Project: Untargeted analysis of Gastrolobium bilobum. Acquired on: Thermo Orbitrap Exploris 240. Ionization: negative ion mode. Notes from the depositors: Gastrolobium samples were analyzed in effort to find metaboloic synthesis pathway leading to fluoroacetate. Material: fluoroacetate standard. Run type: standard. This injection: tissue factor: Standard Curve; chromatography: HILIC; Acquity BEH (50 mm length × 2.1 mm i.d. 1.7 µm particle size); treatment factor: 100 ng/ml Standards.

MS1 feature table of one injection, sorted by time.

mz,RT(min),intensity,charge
651.8712,1.91,5.9e4,-
223.7982,1.91,4.3e4,-
641.8792,1.91,4.2e4,-
607.8853,1.91,2.9e4,-
729.8499,1.92,6.3e4,-
695.8573,1.92,5.8e4,-
630.8787,1.92,5.0e4,-
672.8590,1.92,4.6e4,-
57.8793,1.92,4.2e4,-
763.8442,1.92,4.2e4,-
622.8910,1.92,1.7e5,-
664.8724,1.92,5.6e4,-
709.8671,1.92,4.4e4,-
675.8732,1.92,4.3e4,-
797.8367,1.92,3.7e4,-
719.8579,1.92,2.9e4,-
65.4336,1.92,2.5e4,-
758.8660,1.92,2.6e5,-
894.8410,1.92,7.5e4,2
698.8655,1.92,6.3e4,-
725.8757,1.92,5.6e4,-
732.8590,1.92,8.2e4,-
50.3251,1.92,5.5e4,-
793.3620,1.92,5.2e4,-
827.3555,1.92,4.6e4,-
743.8605,1.92,4.3e4,-
834.8412,1.92,4.0e4,-
767.3561,1.92,2.9e4,-
204.0693,1.92,2.4e4,-
521.9136,1.93,8.2e4,1
759.3683,1.93,7.2e4,-
685.8638,1.93,4.3e4,-
792.8596,1.93,2.6e5,-
75.0087,1.93,1.8e5,-
826.8537,1.93,1.4e5,-
725.3739,1.93,9.4e4,-
657.3870,1.93,8.6e4,2
589.9013,1.93,5.6e4,-
648.8983,1.93,5.5e4,-
861.3507,1.93,4.9e4,-
